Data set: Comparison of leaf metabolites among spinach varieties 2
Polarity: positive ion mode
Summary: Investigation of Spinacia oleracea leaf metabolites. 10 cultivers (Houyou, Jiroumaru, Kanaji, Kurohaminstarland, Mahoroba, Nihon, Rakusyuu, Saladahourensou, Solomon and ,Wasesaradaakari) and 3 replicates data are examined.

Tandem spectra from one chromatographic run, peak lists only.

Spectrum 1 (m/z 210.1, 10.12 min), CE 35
175.0 (61), 192.9 (999)

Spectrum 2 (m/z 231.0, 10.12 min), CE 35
116.1 (291), 135.0 (299), 145.4 (405), 156.0 (562), 171.2 (339), 174.2 (996), 185.1 (696), 189.3 (999), 197.1 (914), 199.2 (358), 202.2 (773), 203.3 (398), 212.7 (380), 213.3 (888)

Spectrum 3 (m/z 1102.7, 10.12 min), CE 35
339.3 (87), 485.4 (234), 486.4 (155), 607.3 (83), 647.3 (306), 648.4 (177), 665.3 (999), 666.4 (888), 891.4 (86), 892.3 (167), 1043.5 (114), 1044.4 (200), 1083.7 (162), 1084.6 (379)

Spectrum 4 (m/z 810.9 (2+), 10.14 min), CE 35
666.0 (159), 679.8 (273), 680.5 (272), 722.7 (169), 736.6 (999), 737.5 (180), 787.9 (148), 788.7 (143), 793.1 (100), 793.9 (57), 1065.5 (88), 1164.5 (165), 1165.5 (94), 1221.7 (69)

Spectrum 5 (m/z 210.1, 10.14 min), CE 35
175.0 (61), 192.9 (999)

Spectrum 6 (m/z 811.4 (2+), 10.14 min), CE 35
666.1 (204), 680.2 (725), 681.0 (158), 722.7 (210), 736.3 (796), 736.9 (999), 737.6 (302), 788.2 (320), 789.1 (118), 793.3 (107), 801.7 (119), 1164.6 (269), 1165.5 (188), 1221.6 (100)

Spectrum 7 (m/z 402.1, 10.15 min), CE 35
198.3 (244), 225.2 (698), 240.2 (270), 270.1 (232), 305.7 (816), 331.5 (876), 339.5 (440), 370.4 (368), 375.2 (170), 384.0 (418), 385.4 (999), 386.0 (158)

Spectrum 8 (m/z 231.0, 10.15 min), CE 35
99.1 (209), 108.2 (379), 132.2 (163), 157.2 (104), 159.4 (214), 173.0 (144), 187.1 (407), 189.3 (151), 190.0 (129), 199.3 (130), 203.2 (232), 212.2 (153), 213.2 (999), 214.1 (237)

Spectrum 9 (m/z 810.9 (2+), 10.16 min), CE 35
666.1 (145), 680.0 (402), 681.0 (49), 722.4 (70), 723.2 (61), 736.6 (999), 737.5 (109), 788.2 (209), 793.2 (80), 994.4 (45), 1065.4 (68), 1164.6 (151), 1165.5 (79), 1221.6 (68)

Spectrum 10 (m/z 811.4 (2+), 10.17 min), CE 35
666.2 (127), 680.2 (484), 681.1 (85), 722.6 (101), 736.7 (999), 737.5 (236), 788.2 (204), 793.2 (71), 801.8 (61), 1065.5 (73), 1164.5 (153), 1165.5 (111), 1221.5 (62), 1222.5 (61)

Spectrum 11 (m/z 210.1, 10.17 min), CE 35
175.0 (57), 193.0 (999)

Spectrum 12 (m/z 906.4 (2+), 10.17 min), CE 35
341.2 (814), 552.2 (381), 887.9 (999)

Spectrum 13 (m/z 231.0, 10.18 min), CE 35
73.0 (234), 106.9 (193), 116.0 (98), 132.3 (204), 140.8 (301), 155.9 (166), 158.9 (95), 171.1 (139), 185.2 (999), 196.0 (402), 199.2 (215), 203.1 (360), 212.9 (870), 214.0 (334)

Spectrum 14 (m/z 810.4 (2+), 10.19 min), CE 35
666.0 (147), 680.1 (496), 680.9 (82), 722.6 (131), 727.7 (58), 736.6 (999), 737.5 (146), 788.1 (193), 793.3 (76), 1065.4 (86), 1066.5 (44), 1164.5 (179), 1165.5 (119), 1221.5 (85)

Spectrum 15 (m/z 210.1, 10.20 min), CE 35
174.9 (55), 192.9 (999)

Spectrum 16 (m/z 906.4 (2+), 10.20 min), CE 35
341.4 (588), 696.0 (999)

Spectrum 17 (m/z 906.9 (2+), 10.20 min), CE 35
821.6 (999), 908.7 (995)

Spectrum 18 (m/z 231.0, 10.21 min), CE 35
79.2 (186), 86.0 (154), 143.1 (148), 155.9 (213), 184.3 (281), 186.1 (259), 187.1 (456), 198.4 (130), 199.2 (613), 202.2 (103), 212.4 (236), 213.2 (999), 214.0 (444), 221.9 (303)

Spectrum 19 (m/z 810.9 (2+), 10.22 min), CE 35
666.0 (208), 680.1 (802), 722.4 (100), 723.1 (127), 727.9 (85), 736.4 (999), 737.0 (782), 787.8 (107), 788.5 (174), 793.1 (124), 1065.5 (125), 1164.6 (260), 1165.5 (127), 1221.6 (94)

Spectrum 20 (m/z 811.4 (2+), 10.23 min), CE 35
666.2 (108), 679.8 (182), 680.5 (400), 723.1 (110), 736.7 (999), 737.6 (239), 788.3 (200), 789.1 (72), 794.1 (108), 1065.6 (61), 1164.5 (109), 1165.4 (139), 1166.5 (57), 1222.6 (58)

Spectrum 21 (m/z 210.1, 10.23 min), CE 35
175.0 (57), 192.9 (999)

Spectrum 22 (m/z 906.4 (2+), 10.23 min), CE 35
355.1 (999), 1357.8 (501)

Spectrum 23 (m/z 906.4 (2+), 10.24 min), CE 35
711.5 (999), 714.0 (773)

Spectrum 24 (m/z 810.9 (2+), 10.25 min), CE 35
666.1 (234), 680.0 (799), 681.0 (102), 722.7 (209), 736.3 (999), 737.0 (940), 787.9 (228), 788.6 (151), 793.0 (100), 1065.5 (167), 1164.5 (343), 1165.5 (179), 1221.5 (128), 1222.6 (92)

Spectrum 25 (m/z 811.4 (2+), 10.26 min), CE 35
666.2 (104), 680.2 (422), 681.0 (118), 722.8 (117), 736.7 (999), 737.5 (227), 788.2 (190), 789.0 (71), 793.7 (91), 801.9 (59), 1164.6 (108), 1165.6 (148), 1221.7 (56), 1222.6 (63)

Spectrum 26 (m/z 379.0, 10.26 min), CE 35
310.0 (293), 311.0 (999)

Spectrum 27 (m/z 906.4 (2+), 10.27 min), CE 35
341.2 (734), 429.0 (354), 739.2 (999)

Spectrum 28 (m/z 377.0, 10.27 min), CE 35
308.0 (277), 309.0 (999)

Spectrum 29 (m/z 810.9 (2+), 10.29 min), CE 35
666.2 (126), 679.8 (262), 680.5 (245), 722.6 (149), 727.7 (61), 736.6 (999), 737.4 (136), 787.8 (112), 788.5 (126), 793.2 (78), 1065.4 (66), 1164.5 (149), 1165.5 (113), 1221.6 (94)

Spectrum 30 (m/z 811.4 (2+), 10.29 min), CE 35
666.6 (101), 679.9 (352), 680.6 (413), 722.4 (88), 723.1 (130), 736.4 (656), 737.0 (999), 787.9 (133), 788.6 (193), 793.3 (88), 1065.5 (93), 1164.6 (210), 1165.6 (137), 1221.6 (89)

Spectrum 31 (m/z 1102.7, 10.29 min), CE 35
485.2 (131), 486.2 (172), 487.2 (82), 607.4 (84), 647.3 (302), 648.3 (227), 665.2 (837), 666.2 (999), 892.4 (148), 893.4 (155), 971.5 (90), 1043.6 (83), 1044.4 (253), 1084.5 (468)

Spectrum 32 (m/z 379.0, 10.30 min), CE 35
310.1 (306), 311.0 (999)

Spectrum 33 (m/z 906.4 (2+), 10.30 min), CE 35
340.8 (445), 415.4 (999), 822.6 (535), 857.4 (439), 859.0 (865), 1416.3 (275)

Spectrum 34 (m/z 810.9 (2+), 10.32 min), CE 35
666.1 (116), 680.0 (541), 681.0 (78), 722.6 (139), 736.6 (999), 737.5 (127), 788.1 (156), 793.1 (80), 801.7 (53), 1065.4 (82), 1066.6 (42), 1164.5 (181), 1165.6 (98), 1221.6 (62)

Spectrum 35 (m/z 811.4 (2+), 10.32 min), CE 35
666.2 (131), 679.8 (230), 680.6 (302), 722.7 (125), 736.7 (999), 737.5 (159), 787.9 (67), 788.6 (125), 793.3 (81), 794.1 (51), 801.7 (62), 1065.5 (54), 1164.5 (134), 1165.5 (132)

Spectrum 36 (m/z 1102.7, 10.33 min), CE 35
485.2 (198), 486.2 (208), 504.3 (86), 607.3 (116), 608.4 (96), 647.3 (267), 648.4 (239), 665.3 (954), 666.3 (999), 892.5 (206), 1044.0 (90), 1044.7 (259), 1083.7 (172), 1084.7 (483)

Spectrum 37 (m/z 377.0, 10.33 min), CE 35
308.0 (310), 309.0 (999)

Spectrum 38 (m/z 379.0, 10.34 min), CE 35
310.0 (330), 311.0 (999)

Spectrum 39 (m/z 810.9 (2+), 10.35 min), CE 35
665.8 (59), 666.5 (79), 680.1 (504), 680.9 (76), 722.6 (139), 736.6 (999), 737.4 (142), 788.2 (214), 793.4 (96), 1065.5 (69), 1164.5 (180), 1165.5 (108), 1221.5 (71), 1222.6 (65)

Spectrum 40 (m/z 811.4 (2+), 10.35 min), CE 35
666.3 (158), 680.3 (541), 681.0 (202), 723.0 (189), 728.1 (81), 736.5 (385), 737.1 (999), 788.6 (245), 793.8 (95), 1066.6 (96), 1164.6 (109), 1165.6 (166), 1166.6 (68), 1222.7 (90)

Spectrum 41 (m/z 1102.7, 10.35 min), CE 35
485.3 (215), 486.3 (232), 607.4 (115), 608.3 (134), 647.3 (214), 648.3 (392), 665.3 (839), 666.4 (999), 892.3 (105), 893.0 (73), 971.4 (92), 989.5 (87), 1044.3 (274), 1084.6 (457)

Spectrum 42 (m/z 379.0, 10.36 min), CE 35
310.0 (283), 311.0 (999)

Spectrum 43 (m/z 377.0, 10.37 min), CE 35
308.0 (274), 309.1 (999)

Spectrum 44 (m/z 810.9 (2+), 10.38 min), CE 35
666.1 (161), 679.9 (333), 680.5 (246), 722.7 (132), 736.6 (999), 737.5 (98), 787.8 (127), 788.6 (122), 793.3 (73), 801.6 (50), 1065.5 (69), 1164.6 (183), 1165.6 (85), 1221.6 (60)

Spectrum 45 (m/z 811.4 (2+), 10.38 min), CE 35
666.2 (139), 680.2 (581), 681.1 (112), 723.0 (103), 736.3 (507), 737.1 (999), 788.3 (222), 793.3 (86), 801.7 (65), 1065.5 (66), 1066.5 (66), 1164.5 (161), 1165.5 (150), 1221.6 (63)

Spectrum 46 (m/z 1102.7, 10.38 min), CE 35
339.3 (85), 485.2 (243), 486.3 (201), 608.4 (116), 647.4 (344), 648.4 (263), 665.3 (999), 666.3 (928), 892.5 (122), 971.6 (76), 1043.6 (96), 1044.5 (248), 1083.7 (155), 1084.7 (418)

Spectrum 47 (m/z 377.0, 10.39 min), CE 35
308.0 (323), 309.0 (999)

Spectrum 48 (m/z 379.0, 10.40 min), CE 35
310.0 (298), 311.0 (999)

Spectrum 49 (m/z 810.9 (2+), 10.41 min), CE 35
666.1 (120), 680.1 (463), 722.7 (97), 727.7 (38), 736.6 (999), 737.5 (103), 788.1 (234), 793.2 (66), 801.7 (62), 1065.4 (71), 1164.6 (155), 1165.6 (87), 1221.5 (73), 1222.6 (41)

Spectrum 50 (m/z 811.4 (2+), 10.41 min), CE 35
666.2 (93), 680.3 (472), 681.1 (118), 722.8 (106), 736.7 (999), 737.5 (321), 788.6 (222), 793.8 (103), 1065.6 (64), 1066.6 (70), 1164.6 (98), 1165.6 (138), 1166.6 (64), 1222.6 (73)

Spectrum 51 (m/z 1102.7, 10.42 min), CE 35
485.4 (161), 486.4 (197), 504.0 (78), 607.3 (75), 608.3 (116), 647.3 (266), 648.3 (226), 665.3 (994), 666.3 (999), 892.6 (125), 1043.5 (101), 1044.5 (191), 1083.6 (91), 1084.7 (371)

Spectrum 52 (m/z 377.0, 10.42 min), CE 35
308.0 (339), 309.1 (999)

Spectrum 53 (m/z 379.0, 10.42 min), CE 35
310.0 (303), 311.1 (999)

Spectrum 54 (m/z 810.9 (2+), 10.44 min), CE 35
666.1 (135), 680.1 (487), 681.0 (45), 722.6 (136), 736.6 (999), 737.5 (78), 788.1 (179), 793.6 (65), 994.6 (43), 1065.5 (69), 1164.6 (180), 1165.5 (112), 1221.6 (82), 1222.6 (52)

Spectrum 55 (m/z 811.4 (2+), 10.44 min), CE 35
666.3 (90), 680.2 (441), 680.9 (133), 722.9 (143), 736.4 (141), 737.1 (999), 788.6 (188), 793.5 (72), 794.2 (50), 1065.4 (51), 1066.4 (81), 1164.5 (76), 1165.5 (172), 1166.6 (56)

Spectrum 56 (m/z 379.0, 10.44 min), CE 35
310.0 (292), 311.0 (999)

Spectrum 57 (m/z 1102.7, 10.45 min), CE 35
485.4 (215), 486.3 (235), 487.2 (76), 504.2 (74), 607.3 (131), 647.3 (305), 648.4 (311), 665.3 (855), 666.3 (999), 892.4 (113), 893.4 (88), 971.6 (106), 1044.6 (273), 1084.7 (558)

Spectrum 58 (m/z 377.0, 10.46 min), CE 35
308.0 (327), 309.0 (999)

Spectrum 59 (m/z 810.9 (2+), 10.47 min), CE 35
666.1 (119), 679.8 (247), 680.5 (203), 722.4 (70), 723.2 (90), 736.6 (999), 737.4 (97), 788.1 (210), 793.2 (90), 1065.5 (82), 1066.4 (49), 1164.6 (158), 1165.6 (86), 1221.5 (67)

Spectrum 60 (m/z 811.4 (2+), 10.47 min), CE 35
666.1 (119), 679.8 (244), 680.5 (460), 722.8 (150), 736.4 (494), 737.0 (999), 788.2 (225), 788.9 (70), 793.6 (108), 801.8 (87), 1066.5 (72), 1164.5 (178), 1165.6 (147), 1222.6 (64)
